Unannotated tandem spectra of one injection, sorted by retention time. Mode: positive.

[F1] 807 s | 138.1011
strong (>30%): 138.1009
medium (5-30%): 80.9470 97.0738 116.9701 120.0727 126.9709

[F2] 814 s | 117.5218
strong (>30%): 85.0396 86.7991 99.0612 106.5175

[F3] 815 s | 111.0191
strong (>30%): 88.0034 97.0075 106.0128
medium (5-30%): 78.9984 89.0073 98.0051 100.0137 100.9468 105.9871 107.0114 109.0170 111.0183

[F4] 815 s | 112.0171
strong (>30%): 97.0088 98.0039 106.0134 107.0121
medium (5-30%): 88.0024 89.0033 94.0063 100.0093 101.0097 102.8675 107.0582 109.0190 110.0138 112.0155

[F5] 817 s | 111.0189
strong (>30%): 88.0024 97.0073 98.0061 100.0100 106.0151 107.0114 109.0181 111.0187
medium (5-30%): 89.0018 95.0606 96.1084 98.9159 99.8726 99.9355

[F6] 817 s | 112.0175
strong (>30%): 97.0084 98.0068 106.0150
medium (5-30%): 78.9966 88.0046 88.9990 92.0032 93.0008 99.0062 100.9470 101.0086 107.0119 109.0167 110.0130

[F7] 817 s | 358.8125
strong (>30%): 190.8995
medium (5-30%): 90.9430 117.9558 136.9281 158.9584 188.9249 208.9198 216.9220 244.8371 292.8870 298.1679 299.0096 312.0919 357.1466

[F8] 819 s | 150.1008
strong (>30%): 150.1008
medium (5-30%): 80.9443 82.9422 83.0612 104.9898 110.0680 110.0856 132.1046 134.0613

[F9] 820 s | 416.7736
strong (>30%): 80.9462
medium (5-30%): 82.9452 90.9742 107.9650 158.9877 190.8979 228.8759 248.8586 306.1020 331.0268 393.9470 393.9824 414.9704 415.2231

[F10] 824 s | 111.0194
strong (>30%): 88.0030 97.0087 100.0150 106.0143
medium (5-30%): 78.9981 84.9925 98.0053 98.9791 101.0057 101.9415 102.9544 107.0109 109.0203 111.0181

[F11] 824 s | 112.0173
strong (>30%): 89.0009 97.0085 98.0092 106.0146
medium (5-30%): 88.0019 97.9777 99.0059 100.0148 107.0114 109.0203

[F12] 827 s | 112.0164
strong (>30%): 97.0093 98.0075 106.0133
medium (5-30%): 78.9990 88.0043 89.0012 90.0011 100.0117 101.0064 107.0112 109.0165 110.0144 112.0145
weak (<5%): 107.1117

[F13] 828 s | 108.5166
strong (>30%): 96.2836 108.5158

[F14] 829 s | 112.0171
strong (>30%): 88.0038 97.0074 98.0048 106.0134
medium (5-30%): 93.0015 97.0923 100.0055 107.0110 109.0201
weak (<5%): 100.9428

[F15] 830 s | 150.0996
strong (>30%): 150.0999
medium (5-30%): 80.9450 82.9390 97.0746 115.9586 123.0927 124.0892

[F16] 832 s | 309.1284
strong (>30%): 309.1277
medium (5-30%): 80.9467 90.9736 158.9616 160.0981 240.9649 243.8465 268.2893 294.1177 307.1411
weak (<5%): 242.9370 256.1419

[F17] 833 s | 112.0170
strong (>30%): 88.0042 97.0086 106.0137 107.0111 109.0161
medium (5-30%): 79.9940 84.0573 87.9766 88.9999 92.0729 98.0066 102.0425 103.9412 106.0641

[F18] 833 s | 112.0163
strong (>30%): 88.0020 97.0082 106.0134 107.0122
medium (5-30%): 78.9980 88.9992 96.0655 97.9969 100.0117 109.0195 110.0150 112.0136

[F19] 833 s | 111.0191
strong (>30%): 97.0080 106.0138
medium (5-30%): 78.9955 83.9968 86.8914 88.0052 88.9994 96.9861 98.0072 100.0125 107.0113 109.0183

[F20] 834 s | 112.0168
strong (>30%): 88.0029 97.0083 106.0135
medium (5-30%): 79.9976 87.8769 89.0038 98.0062 100.0094 101.0084 107.0085 109.0184

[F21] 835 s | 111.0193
strong (>30%): 97.0086 106.0136
medium (5-30%): 78.9914 83.0674 88.0040 98.0058 99.8912 109.0164 111.0197

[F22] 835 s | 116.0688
strong (>30%): 116.0674
medium (5-30%): 74.9364 75.0552

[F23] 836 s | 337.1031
strong (>30%): 337.1031
medium (5-30%): 158.9620 167.9293 176.9760 185.9317 213.1690 218.9353 219.1017 226.9437 254.9784 275.2513 335.0969 335.1266 335.2228

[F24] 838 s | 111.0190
strong (>30%): 88.0052 97.0080 106.0138
medium (5-30%): 82.9439 89.0029 100.0093 107.0126 109.0178 111.0202

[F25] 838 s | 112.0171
strong (>30%): 88.0019 97.0088 106.0144 110.0143
medium (5-30%): 79.9955 88.9951 95.0817 98.0062 100.0123 101.0112 107.0106 109.0179

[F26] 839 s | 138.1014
strong (>30%): 138.0998
medium (5-30%): 80.9246 80.9526 82.0213 95.0479 96.0643 96.0789 97.0773 98.0596 99.0921 112.0747 121.0768 122.0844

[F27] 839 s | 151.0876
strong (>30%): 151.0896
medium (5-30%): 109.9287 110.0506 110.0945 111.0898 123.0959 133.0738 136.1177

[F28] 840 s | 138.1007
strong (>30%): 138.1011
medium (5-30%): 80.0468 118.9745 122.0806 123.0564 125.0771 130.9216

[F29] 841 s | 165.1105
strong (>30%): 83.0636 96.0663 108.0781 119.9741 122.0719 123.0680 123.0938 124.0708 125.0801 141.0609 145.0178 147.0954 148.0864
medium (5-30%): 80.9468

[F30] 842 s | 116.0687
strong (>30%): 116.0684
medium (5-30%): 75.0628 102.9393

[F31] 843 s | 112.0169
strong (>30%): 88.0034 97.0091 100.0130 106.0129
medium (5-30%): 78.9968 89.0028 98.0052 107.0118 108.0037 109.0152 110.0149
weak (<5%): 93.9507

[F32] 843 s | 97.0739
strong (>30%): 97.0751
medium (5-30%): 96.9199 97.0494

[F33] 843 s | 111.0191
strong (>30%): 88.0030 89.0012 97.0080 106.0131 109.0181
medium (5-30%): 79.0088 79.9944 83.0609 93.9973 96.9869 97.0275 97.1045 98.0021 107.0124

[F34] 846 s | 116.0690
strong (>30%): 116.0699
medium (5-30%): 74.9374 88.0689

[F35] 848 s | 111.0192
strong (>30%): 88.0045 97.0092 106.0145 109.0184
medium (5-30%): 89.0008 96.9835 98.0062 107.0152

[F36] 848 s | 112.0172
strong (>30%): 88.0023 97.0098 106.0130 107.0108 109.0189
medium (5-30%): 78.9984 95.0536 98.0071 100.0144 101.0065 112.0164

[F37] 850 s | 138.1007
strong (>30%): 138.1006
medium (5-30%): 80.0556 80.9468 97.0713 98.0769 98.0968 116.9717 121.0597 135.0863
weak (<5%): 133.9715

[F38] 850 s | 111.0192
strong (>30%): 88.0040 97.0070
medium (5-30%): 78.9976 82.9376 87.0046 91.0002 96.9165 98.0077 105.9956 106.0139 109.0191 111.0193

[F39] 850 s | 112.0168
strong (>30%): 97.0080 106.0136 109.0205
medium (5-30%): 78.9993 79.9988 84.9928 87.9995 89.9914 98.0057 100.9975 103.9450 107.0107 110.0086 112.0154

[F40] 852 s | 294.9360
strong (>30%): 90.9756 158.9608 226.9505
medium (5-30%): 107.9631 158.8367 164.9241 168.0178 226.0659 226.9926 247.9633 270.9816 293.1454 293.2079 293.2386

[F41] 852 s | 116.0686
strong (>30%): 116.0686
weak (<5%): 74.9364 76.9290

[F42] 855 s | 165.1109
strong (>30%): 124.0847 125.0807 165.1147
medium (5-30%): 79.0546 83.0571 96.0815 106.0610 108.0692 109.0765 125.1140 139.0514 148.0624 148.0814 149.0686

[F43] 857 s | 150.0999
strong (>30%): 80.9447 150.1015
medium (5-30%): 104.9950 107.9653 108.0778 109.0741 111.0668 123.0901 135.0730

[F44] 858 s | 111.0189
strong (>30%): 88.0040 97.0087 98.0047 106.0136 107.0116
medium (5-30%): 89.0027 95.0721 100.0035 111.0178

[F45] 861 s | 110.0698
strong (>30%): 110.0710
medium (5-30%): 88.0050
weak (<5%): 93.0385 96.0083 97.0008 98.0097 100.0144 105.8963 106.0136

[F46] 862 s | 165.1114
strong (>30%): 124.0867 165.1128
medium (5-30%): 80.9456 83.0605 111.0742 124.0492 125.0799 125.1052 127.0463 134.0944 148.0863 149.0902 150.0511 150.0801

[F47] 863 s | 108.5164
strong (>30%): 108.0793
medium (5-30%): 107.9673

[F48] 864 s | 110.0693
strong (>30%): 110.0697
medium (5-30%): 88.0072 97.0087 106.0167
weak (<5%): 98.0808 100.0132

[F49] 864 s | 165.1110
strong (>30%): 124.0861 165.1077
medium (5-30%): 80.9485 83.0580 108.0824 121.0729 122.0958 123.0730 133.0399 137.0725 147.0920 148.0854 149.1140

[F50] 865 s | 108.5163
strong (>30%): 98.5136

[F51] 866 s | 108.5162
strong (>30%): 89.9396 97.0026 98.5117

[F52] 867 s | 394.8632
strong (>30%): 90.9763 158.9635 226.9475
medium (5-30%): 124.0839 140.9592 144.9783 159.0074 174.0517 188.9153 282.1163 342.8007 353.0959 392.9930 393.1977

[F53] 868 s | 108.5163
strong (>30%): 107.9659 108.0506 108.0813

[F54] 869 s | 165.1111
strong (>30%): 165.1116
medium (5-30%): 83.0589 124.0862 125.0856 139.0924 148.0870 149.0797
weak (<5%): 82.0238 122.0823 123.0493 123.0929 124.0630 124.1102 137.0678

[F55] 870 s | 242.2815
strong (>30%): 242.2820
medium (5-30%): 85.0996 107.9624 158.9613 162.9072 173.1136 185.0618 187.1430 199.2254 200.1457 202.1300 213.1661 224.9944 240.2284

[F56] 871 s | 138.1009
strong (>30%): 138.1012
medium (5-30%): 96.0818 99.0630 111.0547
weak (<5%): 80.9464 97.0395 97.0766 98.0589 115.9613 116.9738 118.9648 123.0803

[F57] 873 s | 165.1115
strong (>30%): 165.1103
medium (5-30%): 80.9488 83.0612 108.0513 123.1181 124.0860 125.0798 136.0857 138.1056 148.0869 149.0512 149.0839
weak (<5%): 123.0866 147.0582

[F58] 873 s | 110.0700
strong (>30%): 110.0699
medium (5-30%): 97.0078 100.0109 106.0125
weak (<5%): 88.0040

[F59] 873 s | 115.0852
strong (>30%): 115.0846
medium (5-30%): 74.9288 104.9547 108.9535

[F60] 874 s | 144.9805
strong (>30%): 121.9651 144.9812
medium (5-30%): 123.9627 131.9607

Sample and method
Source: Citrus sinensis
Instrument: maXis 4G
Preparation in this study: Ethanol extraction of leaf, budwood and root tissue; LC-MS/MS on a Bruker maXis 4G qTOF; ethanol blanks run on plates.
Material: Budwood
Setting: orchard grove
Genotype: rootstock Cleopatra Mandarin
Strain: Temple scion
Disease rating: 3.5
Extract: ethanol
Title: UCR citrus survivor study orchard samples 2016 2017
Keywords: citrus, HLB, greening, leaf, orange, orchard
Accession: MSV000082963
